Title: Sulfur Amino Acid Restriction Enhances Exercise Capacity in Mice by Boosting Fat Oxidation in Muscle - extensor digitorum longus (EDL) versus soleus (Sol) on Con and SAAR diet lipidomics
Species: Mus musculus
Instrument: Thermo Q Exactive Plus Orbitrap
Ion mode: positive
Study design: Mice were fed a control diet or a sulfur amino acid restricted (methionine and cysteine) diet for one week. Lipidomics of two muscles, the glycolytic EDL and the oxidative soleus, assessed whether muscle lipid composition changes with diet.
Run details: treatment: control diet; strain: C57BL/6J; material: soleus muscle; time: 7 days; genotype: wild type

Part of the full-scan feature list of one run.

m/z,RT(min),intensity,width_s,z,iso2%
438.227,11.45,5.3e4,63,-,-
823.565,11.45,5.1e4,14,-,-
884.542,11.45,5.1e4,9,-,-
261.148,11.48,4.0e5,10,1,-
449.336,11.48,3.9e5,11,1,-
441.224,11.48,3.7e5,216,1,-
495.268,11.48,3.0e5,10,1,-
391.533,11.48,2.2e5,7,-,-
522.378,11.48,2.2e5,13,1,-
550.409,11.48,2.1e5,13,1,-
520.435,11.48,2.0e5,11,1,-
422.325,11.48,1.8e5,11,1,-
467.261,11.48,1.4e5,189,-,-
819.516,11.48,9.5e4,7,1,-
357.314,11.48,8.5e4,68,-,-
408.325,11.48,8.3e4,13,-,-
516.208,11.48,7.1e4,178,-,-
574.315,11.48,6.7e4,125,-,-
363.310,11.48,6.5e4,101,-,-
839.561,11.48,6.1e4,10,-,-
267.195,11.48,6.0e4,51,-,-
688.983,11.48,5.7e4,81,-,-
690.019,11.48,5.1e4,29,-,-
508.456,11.50,6.3e5,10,1,-
480.367,11.50,2.7e5,11,1,-
518.383,11.50,2.1e5,10,1,-
391.529,11.50,2.0e5,13,-,-
506.383,11.50,1.4e5,11,-,-
473.337,11.50,1.2e5,10,-,-
673.586,11.50,8.4e4,14,-,-
408.310,11.50,8.3e4,7,-,-
382.170,11.50,7.2e4,168,-,-
615.454,11.50,6.5e4,17,-,-
372.346,11.50,5.1e4,142,-,-
596.222,11.52,4.2e5,10,1,28
536.394,11.52,2.6e5,11,1,-
532.399,11.52,7.2e4,9,-,-
564.425,11.52,7.0e4,13,-,-
755.578,11.52,6.9e4,7,-,-
513.411,11.52,6.4e4,6,-,-
297.242,11.52,5.9e4,66,-,-
732.546,11.52,5.5e4,51,-,-
265.179,11.52,5.4e4,16,-,-
280.263,11.52,5.2e4,16,-,-
504.367,11.52,5.1e4,6,-,-
372.256,11.55,1.3e5,9,-,-
517.255,11.55,1.1e5,178,-,-
490.227,11.55,7.1e4,105,-,-
345.314,11.55,5.6e4,49,-,-
393.296,11.57,2.4e5,9,1,-
783.573,11.57,1.2e5,7,-,-
259.190,11.57,1.0e5,9,-,-
458.419,11.57,9.5e4,7,-,-
527.319,11.57,8.3e4,193,-,-
388.342,11.57,5.8e4,6,-,-
642.342,11.57,5.6e4,159,-,-
476.306,11.57,5.2e4,78,-,-
343.299,11.57,5.1e4,13,-,-
379.237,11.59,2.6e5,9,1,-
470.420,11.59,1.4e5,13,1,-
416.372,11.59,1.2e5,11,-,-
378.229,11.59,6.6e4,9,-,-
401.340,11.59,6.4e4,10,-,-
624.235,11.59,5.0e4,31,-,-
444.404,11.62,7.0e4,13,-,-
535.919,11.62,5.2e4,27,-,-
374.326,11.64,5.8e4,7,-,-
338.186,11.67,4.6e5,9,1,-
538.917,11.67,5.3e4,31,-,-
464.430,11.69,3.6e5,10,1,-
701.021,11.69,5.5e4,11,-,-
469.385,11.69,5.1e4,10,-,-
312.325,11.71,5.3e5,13,1,-
447.403,11.71,1.0e5,10,-,-
818.589,11.74,8.2e4,16,-,-
612.163,11.74,6.0e4,10,-,-
575.304,11.76,7.1e4,6,-,-
360.207,11.76,5.1e4,40,-,-
542.477,11.81,6.5e4,21,-,-
367.356,11.81,5.6e4,54,-,-
385.346,11.83,7.8e4,7,-,-
425.338,11.83,5.9e4,9,-,-
643.576,11.86,1.0e5,10,-,-
295.226,11.86,5.1e4,37,-,-
394.177,11.86,5.1e4,44,-,-
875.212,11.88,6.3e5,9,1,13
750.599,11.88,3.2e5,13,1,18
390.278,11.88,2.1e5,10,-,-
254.247,11.88,1.2e5,11,-,-
552.196,11.88,1.2e5,9,-,-
479.243,11.88,1.1e5,9,-,-
369.383,11.88,1.1e5,16,-,-
442.326,11.88,9.4e4,11,-,-
411.393,11.88,8.8e4,9,-,-
822.562,11.88,7.8e4,40,-,-
477.383,11.88,7.1e4,9,-,-
379.320,11.88,6.7e4,10,-,-
430.258,11.88,6.4e4,77,-,-
874.566,11.88,6.2e4,7,-,-
251.200,11.88,5.6e4,30,-,-
680.479,11.88,5.2e4,44,-,-
303.304,11.90,3.1e5,10,1,-
376.297,11.90,3.0e5,16,1,-
439.251,11.90,3.0e5,10,1,-
866.589,11.90,1.8e5,15,1,-
268.263,11.90,1.5e5,10,-,-
873.217,11.90,1.3e5,9,1,-
838.558,11.90,1.1e5,13,1,-
691.014,11.90,9.9e4,115,-,-
494.565,11.90,6.8e4,10,-,-
283.282,11.90,6.4e4,47,-,-
359.330,11.90,6.4e4,54,-,-
498.400,11.90,5.5e4,147,-,-
296.294,11.93,1.1e5,10,-,-
263.236,11.93,6.0e4,64,-,-
381.166,11.95,2.6e5,183,-,-
420.404,11.95,1.6e5,10,-,-
403.377,11.95,8.3e4,11,-,-
363.310,11.95,5.7e4,65,-,-
266.284,11.95,5.2e4,172,-,-
642.629,11.98,1.4e5,8,1,-
366.305,11.98,6.7e4,50,-,-
407.312,12.00,5.6e4,17,-,-
784.777,12.00,5.1e4,10,-,-
331.157,12.02,1.8e5,8,-,-
490.315,12.02,8.3e4,30,-,-
650.004,12.02,7.6e4,181,-,-
751.071,12.02,6.5e4,172,-,-
553.262,12.02,5.7e4,7,-,-
329.156,12.02,5.6e4,17,-,-
444.295,12.02,5.4e4,11,-,-
589.947,12.02,5.3e4,135,-,-
444.367,12.02,5.2e4,8,-,-
799.768,12.02,5.0e4,15,-,-
430.279,12.02,5.0e4,18,-,-
483.271,12.05,4.3e5,17,-,-
822.186,12.05,2.2e5,13,1,-
471.213,12.05,1.6e5,30,1,-
546.284,12.05,1.4e5,63,1,-
560.394,12.05,1.3e5,10,-,-
316.284,12.05,1.1e5,94,-,-
964.614,12.05,1.1e5,7,-,-
411.245,12.05,9.8e4,8,-,-
423.177,12.05,8.8e4,25,-,-
446.289,12.05,8.7e4,15,-,-
341.156,12.05,8.6e4,14,-,-
267.120,12.05,8.1e4,17,-,-
309.203,12.05,8.0e4,7,-,-
792.709,12.05,7.9e4,20,-,-
702.213,12.05,7.9e4,48,1,-
339.141,12.05,7.5e4,18,-,-
582.545,12.05,7.4e4,44,-,-
344.315,12.05,7.3e4,79,-,-
323.146,12.05,7.0e4,48,-,-
717.553,12.05,6.6e4,8,-,-
436.232,12.05,6.4e4,280,-,-
358.307,12.05,6.3e4,26,-,-
283.114,12.05,6.3e4,15,-,-
364.159,12.05,5.8e4,45,-,-
421.328,12.05,5.7e4,8,-,-
253.104,12.05,5.6e4,17,-,-
432.295,12.05,5.4e4,83,-,-
281.135,12.05,5.3e4,10,-,-
558.326,12.05,5.1e4,26,-,-
532.348,12.05,5.1e4,34,-,-
423.213,12.07,5.0e5,31,1,10
460.363,12.07,3.7e5,10,1,-
329.242,12.07,2.7e5,8,1,-
418.222,12.07,1.9e5,134,1,-
266.172,12.07,1.5e5,10,-,-
612.163,12.07,1.3e5,8,1,-
293.208,12.07,1.3e5,13,-,-
739.594,12.07,1.3e5,13,1,-
461.289,12.07,1.1e5,97,-,-
321.239,12.07,1.1e5,11,-,-
690.978,12.07,1.1e5,203,-,-
478.279,12.07,9.9e4,176,-,-
433.292,12.07,9.4e4,18,-,-
371.326,12.07,8.4e4,14,-,-
332.292,12.07,8.3e4,11,-,-
762.127,12.07,7.9e4,11,-,-
932.328,12.07,7.7e4,7,1,-
891.277,12.07,7.7e4,7,-,-
353.156,12.07,7.5e4,18,-,-
393.297,12.07,7.0e4,13,-,-
878.281,12.07,6.8e4,7,-,-
362.216,12.07,6.6e4,155,-,-
297.130,12.07,5.8e4,21,-,-
281.099,12.07,5.8e4,10,-,-
719.620,12.07,5.8e4,28,-,-
355.172,12.07,5.2e4,7,-,-
762.671,12.07,5.1e4,7,-,-
341.174,12.07,5.1e4,55,-,-
381.188,12.07,5.1e4,11,-,-
590.195,12.09,2.0e5,10,-,-
500.336,12.09,1.4e5,13,-,-
343.294,12.09,1.1e5,35,-,-
646.010,12.09,7.5e4,104,-,-
848.579,12.09,6.5e4,14,-,-
283.008,12.09,6.4e4,13,-,-
462.305,12.09,6.1e4,47,-,-
442.425,12.09,5.8e4,17,-,-
835.732,12.09,5.7e4,60,-,-
311.146,12.09,5.6e4,18,-,-
900.800,12.09,5.6e4,88,-,-
536.165,12.09,5.6e4,83,-,-
416.263,12.09,5.3e4,33,-,-
386.272,12.12,1.4e5,11,-,-
288.253,12.12,9.5e4,182,-,-
474.306,12.12,8.1e4,68,-,-
476.321,12.12,6.3e4,94,-,-
495.270,12.12,5.0e4,28,-,-
675.543,12.14,1.3e5,8,1,-
824.542,12.16,9.6e4,11,1,-
490.337,12.16,5.9e4,63,-,-
502.337,12.16,5.8e4,28,-,-
660.608,12.19,1.5e5,7,-,-
449.434,12.19,6.3e4,11,-,-
710.712,12.21,3.5e5,11,1,-
695.677,12.21,1.6e5,9,1,-
359.351,12.21,9.2e4,7,-,-
623.385,12.21,8.2e4,10,-,-
619.612,12.21,7.5e4,7,-,-
719.676,12.21,6.0e4,11,-,-
736.728,12.23,3.0e5,13,1,-
738.744,12.23,2.7e5,11,1,-
705.552,12.23,6.4e4,7,-,-
733.691,12.26,1.2e5,16,1,-
575.503,12.26,7.9e4,11,-,-
902.574,12.26,5.4e4,6,-,-
608.464,12.28,8.4e4,9,-,-
488.394,12.28,6.4e4,7,-,-
678.506,12.30,2.8e5,11,1,-
802.702,12.30,2.4e5,11,1,-
788.686,12.30,1.5e5,7,1,-
657.993,12.30,1.4e5,214,-,-
772.691,12.30,1.3e5,17,1,-
764.543,12.30,1.2e5,11,1,-
378.211,12.30,7.1e4,182,-,-
739.645,12.33,5.3e5,10,1,12
674.619,12.33,4.7e5,11,1,16
753.660,12.33,3.7e5,10,1,-
716.665,12.33,2.4e5,11,1,-
414.410,12.33,1.2e5,9,-,-
767.676,12.33,1.2e5,14,1,-
830.733,12.33,1.2e5,11,-,-
536.886,12.33,7.2e4,176,-,-
695.549,12.33,6.3e4,7,-,-
461.398,12.33,5.9e4,7,-,-
358.309,12.33,5.9e4,9,-,-
809.543,12.33,5.7e4,6,-,-
441.372,12.35,1.3e5,95,-,-
806.532,12.35,8.1e4,14,-,-
528.410,12.35,5.7e4,24,-,-
688.983,12.35,5.2e4,17,-,-
670.241,12.38,3.1e5,10,1,38
453.477,12.38,8.5e4,9,-,-
876.800,12.38,5.5e4,53,-,-
463.378,12.40,8.5e4,11,-,-
752.521,12.40,8.5e4,10,-,-
531.474,12.40,8.1e4,6,-,-
509.492,12.40,6.1e4,7,-,-
498.451,12.42,1.2e5,11,-,-
581.560,12.42,6.3e4,9,-,-
380.336,12.42,5.8e4,161,-,-
574.315,12.42,5.8e4,46,-,-
628.498,12.42,5.6e4,27,-,-
475.462,12.45,6.2e5,10,1,21
461.446,12.45,2.8e5,10,1,-
487.462,12.45,1.8e5,7,-,-
489.477,12.45,1.5e5,11,1,36
410.338,12.45,1.0e5,9,-,-
566.587,12.45,1.0e5,9,-,-
352.357,12.45,8.0e4,10,-,-
518.420,12.45,7.7e4,48,-,-
838.558,12.45,7.1e4,9,1,-
723.540,12.45,6.6e4,9,-,-
705.636,12.45,5.8e4,17,-,-
479.482,12.47,4.2e5,11,1,-
496.508,12.47,3.9e5,10,1,-
566.550,12.47,1.1e5,17,-,-
433.414,12.47,7.7e4,6,-,-
636.629,12.47,7.1e4,16,-,-
549.523,12.47,7.0e4,10,-,-
445.367,12.49,1.2e5,17,-,-
441.297,12.49,1.0e5,36,-,-
530.493,12.49,5.6e4,24,-,-
980.645,12.52,7.7e4,9,1,-
744.591,12.57,6.1e4,16,2,-
831.773,12.57,5.4e4,30,-,-
506.420,12.59,1.1e5,46,-,-
762.743,12.59,7.2e4,11,-,-
726.503,12.59,6.8e4,9,-,-
765.762,12.59,6.4e4,21,-,-
848.768,12.59,6.2e4,141,-,-
366.108,12.59,5.9e4,151,-,-
802.537,12.61,4.4e5,11,1,-
750.744,12.61,2.7e5,11,1,-
721.584,12.61,7.0e4,26,-,-
824.519,12.61,6.2e4,9,-,-
610.184,12.61,5.3e4,148,-,-
689.559,12.64,4.7e5,10,1,-
738.521,12.64,9.4e4,10,1,-
761.501,12.64,8.9e4,9,-,-
680.479,12.64,6.8e4,53,-,-
287.236,12.64,5.2e4,43,-,-
934.639,12.66,4.6e5,9,1,21
647.422,12.66,4.4e5,11,1,-
752.537,12.66,2.7e5,13,1,-
741.661,12.66,2.6e5,14,-,-
666.600,12.66,2.6e5,107,1,-
682.459,12.66,2.0e5,11,1,-
665.433,12.66,1.7e5,9,-,-
399.346,12.66,1.5e5,11,-,-
764.537,12.66,1.3e5,11,1,-
651.639,12.66,1.2e5,10,-,-
779.676,12.66,1.1e5,16,1,-
383.330,12.66,9.0e4,21,-,-
421.328,12.66,8.7e4,10,-,-
472.399,12.66,6.6e4,11,-,-
842.734,12.66,5.8e4,11,-,-
423.361,12.66,5.8e4,13,-,-
687.415,12.66,5.6e4,6,-,-
711.540,12.66,5.4e4,7,-,-
776.519,12.66,5.2e4,9,-,-
728.665,12.68,4.4e5,14,1,-
705.589,12.68,3.9e5,14,1,-
700.634,12.68,2.0e5,14,-,-
765.660,12.68,1.4e5,14,1,-
828.718,12.68,9.8e4,33,1,-
400.287,12.68,7.3e4,10,-,-
742.681,12.71,9.3e4,17,-,-
488.394,12.71,9.1e4,14,-,-
353.341,12.71,6.6e4,9,-,-
490.227,12.71,5.8e4,48,-,-
522.597,12.73,3.1e5,11,1,-
741.551,12.73,1.4e5,10,-,-
742.664,12.73,1.2e5,20,-,-
411.361,12.73,1.2e5,11,-,-
626.215,12.73,9.2e4,9,-,-
999.869,12.73,5.2e4,7,-,-
749.532,12.76,2.4e5,10,1,-
443.387,12.76,1.2e5,61,-,-
686.181,12.76,1.2e5,11,-,-
432.280,12.76,5.9e4,175,-,-
773.696,12.76,5.3e4,14,-,-
688.983,12.76,5.2e4,24,-,-
691.979,12.76,5.2e4,16,-,-
431.351,12.76,5.2e4,6,-,-
693.590,12.76,5.1e4,6,-,-
298.346,12.76,5.0e4,43,-,-
671.608,12.78,6.2e5,11,1,10
577.519,12.78,5.7e5,10,1,-
399.177,12.78,3.5e5,82,-,-
728.521,12.78,2.1e5,11,1,-
771.513,12.78,1.9e5,10,1,-
698.455,12.78,1.7e5,10,1,-
681.428,12.78,1.3e5,9,-,-
692.522,12.78,7.3e4,9,-,-
736.542,12.78,6.9e4,56,-,-
764.574,12.78,6.9e4,91,-,-
793.496,12.78,6.5e4,9,-,-
464.430,12.78,5.5e4,13,-,-
489.224,12.80,1.8e5,217,-,-
433.330,12.80,1.3e5,26,1,-
904.692,12.80,5.9e4,54,-,-
463.425,12.80,5.8e4,7,-,-
520.436,12.80,5.7e4,56,-,-
362.339,12.83,1.3e5,11,-,-
880.590,12.85,2.1e5,11,1,-
371.334,12.85,7.4e4,19,-,-
928.590,12.88,5.4e5,10,1,-
933.546,12.88,1.5e5,10,1,-
781.545,12.88,1.5e5,7,-,-
911.565,12.88,1.4e5,10,1,-
603.534,12.88,1.3e5,10,-,-
885.545,12.88,9.9e4,9,-,-
528.410,12.88,5.5e4,20,-,-
887.564,12.90,3.8e5,10,1,16
627.534,12.90,3.7e5,10,1,-
909.545,12.90,3.4e5,10,1,-
852.553,12.90,2.4e5,10,1,-
651.534,12.90,1.6e5,10,1,-
863.563,12.90,1.1e5,11,-,-
400.180,12.90,8.8e4,96,-,-
885.497,12.90,8.7e4,7,-,-
931.527,12.90,7.8e4,9,-,-
702.213,12.90,6.2e4,50,-,-
462.306,12.90,5.4e4,29,-,-
752.519,12.92,2.2e5,16,-,-
385.345,12.92,5.8e4,7,-,-
790.537,12.92,5.4e4,17,-,-
858.478,12.92,5.1e4,6,-,-
649.401,12.95,3.3e5,11,1,-
666.427,12.95,1.3e5,11,-,-
736.505,12.95,9.4e4,9,-,-
888.775,12.95,8.4e4,26,-,-
862.751,12.95,6.9e4,98,-,-
777.496,12.95,5.5e4,6,-,-
790.247,12.97,4.8e5,9,1,43
